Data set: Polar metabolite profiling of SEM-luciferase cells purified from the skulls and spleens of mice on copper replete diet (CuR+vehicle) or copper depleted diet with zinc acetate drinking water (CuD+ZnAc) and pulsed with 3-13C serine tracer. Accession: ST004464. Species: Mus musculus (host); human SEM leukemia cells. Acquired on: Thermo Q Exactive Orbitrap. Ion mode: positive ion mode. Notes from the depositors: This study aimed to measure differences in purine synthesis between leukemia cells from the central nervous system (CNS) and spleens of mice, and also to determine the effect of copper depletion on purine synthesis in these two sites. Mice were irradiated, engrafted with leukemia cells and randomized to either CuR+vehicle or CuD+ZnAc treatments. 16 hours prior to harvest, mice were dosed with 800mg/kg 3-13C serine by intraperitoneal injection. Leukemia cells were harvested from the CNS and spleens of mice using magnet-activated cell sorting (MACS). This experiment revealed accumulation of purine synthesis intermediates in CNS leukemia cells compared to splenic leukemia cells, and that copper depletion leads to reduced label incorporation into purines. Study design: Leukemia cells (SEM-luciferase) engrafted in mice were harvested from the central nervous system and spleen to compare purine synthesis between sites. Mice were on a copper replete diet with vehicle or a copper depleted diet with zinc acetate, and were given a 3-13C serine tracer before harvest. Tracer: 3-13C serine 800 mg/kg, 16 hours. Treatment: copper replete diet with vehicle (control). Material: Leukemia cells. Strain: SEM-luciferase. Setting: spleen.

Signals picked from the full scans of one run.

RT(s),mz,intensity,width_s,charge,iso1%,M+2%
103,760.479,4.0e5,5,-,-,-
103,787.498,3.9e5,8,-,-,-
103,832.480,3.8e5,8,-,-,-
104,878.541,1.3e6,22,1,56,-
104,882.575,9.2e5,18,1,53,-
104,828.520,7.5e5,55,1,39,-
104,748.495,7.4e5,46,-,-,-
104,533.316,4.4e5,13,-,-,-
104,685.170,3.4e5,10,-,-,-
104,852.525,2.3e5,8,-,-,-
105,838.597,1.5e6,22,-,-,-
105,719.312,4.0e5,9,-,-,-
105,761.484,3.2e5,9,-,-,-
106,857.558,1.2e6,24,-,-,-
106,818.573,9.5e5,25,1,58,-
106,820.588,8.5e5,16,1,60,-
106,784.477,5.7e5,16,1,65,-
106,864.592,4.5e5,5,-,-,-
106,87.621,2.4e5,8,-,-,-
107,767.509,1.5e6,42,-,-,-
107,90.065,1.4e6,7,-,-,-
107,90.064,9.0e5,9,-,-,-
107,725.497,8.3e5,31,-,-,-
107,782.462,5.3e5,22,-,-,-
107,822.604,5.0e5,19,1,65,-
107,613.224,3.6e5,11,-,-,-
107,778.504,3.4e5,10,-,-,-
107,692.452,2.8e5,6,-,-,-
107,84.731,2.7e5,9,-,-,-
108,473.980,1.0e6,23,-,-,-
108,798.565,8.3e5,21,1,49,-
108,742.541,7.7e5,33,-,-,-
108,868.623,5.6e5,69,-,-,-
108,508.289,5.3e5,13,-,-,-
108,599.355,5.0e5,7,-,-,-
108,863.603,4.4e5,6,-,-,-
108,593.137,3.8e5,15,-,-,-
108,817.037,3.7e5,9,-,-,-
108,92.508,3.3e5,10,-,-,-
109,764.489,1.5e6,23,-,-,-
109,585.192,1.4e6,23,1,31,-
109,442.256,1.1e6,15,2,58,-
109,756.157,1.0e6,18,-,-,-
109,866.502,8.9e5,15,-,-,-
109,446.966,7.6e5,21,-,-,-
109,839.603,7.3e5,23,-,-,-
109,718.504,5.7e5,41,-,-,-
109,886.602,5.0e5,15,-,-,-
109,312.314,4.5e5,10,-,-,-
109,496.390,4.3e5,7,-,-,-
109,87.173,4.3e5,20,-,-,-
109,85.398,4.3e5,14,-,-,-
109,452.368,4.1e5,9,-,-,-
109,614.450,3.9e5,14,-,-,-
109,392.354,3.5e5,6,-,-,-
109,81.393,3.5e5,14,-,-,-
109,731.573,3.1e5,7,-,-,-
111,89.842,1.6e6,25,-,-,-
111,87.174,1.6e6,33,-,-,-
111,84.507,1.6e6,30,-,-,-
111,450.326,1.6e6,22,-,-,-
111,796.552,1.5e6,31,1,55,-
111,720.556,1.5e6,19,1,41,-
111,89.618,1.5e6,21,-,-,-
111,750.511,1.5e6,26,1,38,-
111,184.072,1.4e6,32,-,-,-
111,822.474,1.4e6,13,1,44,-
111,87.287,1.4e6,28,-,-,-
111,420.309,1.3e6,19,-,-,-
111,87.061,1.3e6,28,-,-,-
111,84.396,1.3e6,28,-,-,-
111,87.398,1.3e6,34,-,-,-
111,464.267,1.2e6,10,2,47,-
111,706.505,1.2e6,18,-,-,-
111,87.511,1.2e6,22,-,-,-
111,754.505,1.2e6,25,1,57,-
111,89.616,1.2e6,21,-,-,-
111,84.620,1.1e6,28,-,-,-
111,89.840,1.1e6,25,-,-,-
111,790.504,1.0e6,36,-,-,-
111,239.123,9.7e5,24,-,-,-
111,767.544,9.7e5,17,-,-,-
111,84.395,9.4e5,28,-,-,-
111,90.177,9.4e5,25,-,-,-
111,842.607,9.2e5,56,-,-,-
111,87.285,9.2e5,28,-,-,-
111,436.316,9.1e5,19,-,-,-
111,84.618,9.1e5,28,-,-,-
111,87.509,8.6e5,21,-,-,-
111,486.278,8.0e5,13,-,-,-
111,89.953,8.0e5,28,-,-,-
111,512.382,7.9e5,15,-,-,-
111,468.360,7.7e5,23,-,-,-
111,441.762,7.7e5,14,-,-,-
111,484.354,7.2e5,22,-,-,-
111,89.729,6.9e5,28,-,-,-
111,90.176,6.9e5,22,-,-,-
111,89.952,6.6e5,22,-,-,-
111,424.340,6.2e5,29,-,-,-
111,793.525,6.1e5,47,-,-,-
